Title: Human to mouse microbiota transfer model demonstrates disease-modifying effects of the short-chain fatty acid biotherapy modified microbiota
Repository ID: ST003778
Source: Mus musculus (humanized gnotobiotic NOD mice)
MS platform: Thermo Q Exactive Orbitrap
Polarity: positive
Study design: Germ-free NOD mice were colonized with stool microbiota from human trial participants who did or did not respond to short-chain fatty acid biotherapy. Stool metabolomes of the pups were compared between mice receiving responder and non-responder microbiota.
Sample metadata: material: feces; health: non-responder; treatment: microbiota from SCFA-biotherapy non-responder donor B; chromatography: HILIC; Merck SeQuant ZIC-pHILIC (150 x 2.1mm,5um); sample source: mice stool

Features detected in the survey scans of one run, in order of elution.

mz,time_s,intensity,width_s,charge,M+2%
318.1548,1316,1.4e6,36,-,-
97.9914,1317,4.6e6,8,-,-
290.1437,1317,1.9e6,19,-,-
327.1363,1319,1.9e6,18,-,-
189.1351,1320,3.1e6,21,-,-
345.1468,1322,4.0e6,16,1,-
97.9914,1323,4.1e6,4,-,-
422.1281,1323,2.3e6,21,-,-
303.0817,1323,2.3e6,18,1,-
319.1900,1323,1.6e6,14,-,-
225.1047,1324,1.5e6,17,-,-
379.1762,1325,3.3e6,52,1,-
337.1723,1325,1.5e6,22,-,-
439.1929,1328,5.0e6,15,1,6
97.9914,1328,4.3e6,5,-,-
271.1289,1328,1.8e6,37,1,-
247.1294,1330,2.1e6,24,1,-
275.1718,1331,3.7e6,16,1,-
169.0963,1331,2.5e6,30,-,-
191.1031,1331,1.8e6,15,-,-
155.1274,1334,2.1e6,14,-,-
358.2005,1334,1.8e6,13,1,-
129.1025,1334,1.6e6,24,-,-
201.1240,1339,1.1e6,32,-,-
241.1188,1343,1.8e6,28,-,-
97.9915,1350,4.1e6,27,-,-
304.1503,1350,1.7e6,77,-,-
103.0868,1356,1.4e6,25,-,-
97.9915,1362,3.9e6,14,-,-
264.1446,1370,1.1e6,51,-,-
165.1028,1372,2.4e6,43,1,-
215.1032,1373,2.1e6,21,1,-
235.1083,1380,2.3e6,48,-,-
292.1509,1387,4.2e6,61,-,-
256.1773,1387,2.1e6,72,-,-
146.1292,1396,1.3e6,54,-,-
175.1450,1398,1.1e6,5,-,-
175.0988,1405,1.4e6,8,-,-
130.0978,1405,1.4e6,22,-,-
116.0708,1406,1.3e6,31,-,-
175.1069,1407,2.3e6,20,-,-
175.1402,1407,1.5e6,13,-,-
197.1013,1408,1.1e6,21,-,-
176.1162,1409,3.1e6,22,-,-
219.1091,1409,2.6e6,20,1,6
158.0927,1411,1.2e6,22,-,-
386.2072,1412,2.9e6,19,1,-
175.1483,1415,1.1e6,12,-,-
232.1296,1416,1.3e6,63,-,-
97.9915,1423,4.4e6,57,-,-
116.0901,1437,1.2e6,31,-,-
97.9915,1440,4.4e6,36,-,-
123.0555,1441,3.7e6,45,1,-
98.0602,1441,2.4e6,29,-,-
218.1140,1442,4.5e6,73,-,-
258.1565,1446,1.9e6,48,1,-
215.0935,1447,1.1e6,92,-,-
310.1612,1455,1.3e6,48,-,-
228.1460,1487,2.7e6,64,-,-
202.1192,1487,1.5e6,74,1,-
161.0919,1519,1.5e6,34,1,-
244.1410,1533,2.5e6,67,-,-
137.0713,1546,1.8e6,52,-,-
97.9915,1555,4.4e6,93,-,-
212.0872,1577,1.1e6,10,-,-
97.9915,1600,4.0e6,29,-,-
214.1304,1615,1.9e6,35,1,2
288.0937,1623,2.5e6,252,-,-
234.0776,1624,4.0e6,96,1,-
317.1727,1625,3.1e6,7,1,2
221.1177,1626,1.6e6,9,1,-
294.2068,1626,1.5e6,10,1,-
104.0708,1626,1.3e6,15,-,-
165.0551,1627,3.0e6,9,1,-
183.0658,1627,2.4e6,9,1,-
161.0970,1627,2.2e6,10,1,-
277.1803,1627,1.5e6,9,1,-
312.2174,1627,1.4e6,9,1,-
203.1074,1627,1.1e6,9,1,-
196.9550,1628,1.5e6,8,-,-
296.2225,1628,1.5e6,9,1,-
309.1662,1628,1.1e6,10,1,-
102.0915,1629,2.1e6,10,1,-
274.9323,1629,1.2e6,8,-,-
171.1133,1631,2.8e6,245,-,-
349.2652,1640,1.5e6,18,-,-
194.1182,1642,2.2e6,49,-,-
393.3121,1643,1.3e6,20,-,-
177.0551,1644,3.1e6,26,-,-
234.1854,1644,1.5e6,29,-,-
462.3498,1644,1.2e6,20,2,-
243.2069,1644,1.1e6,20,-,-
158.1543,1645,5.4e6,18,1,-
144.1386,1645,4.0e6,19,-,-
360.1813,1645,2.3e6,22,-,-
172.1700,1645,1.9e6,19,1,-
192.1388,1645,1.5e6,24,-,-
254.1753,1645,1.2e6,22,-,-
100.0758,1645,1.1e6,23,-,-
272.2590,1645,1.1e6,14,-,-
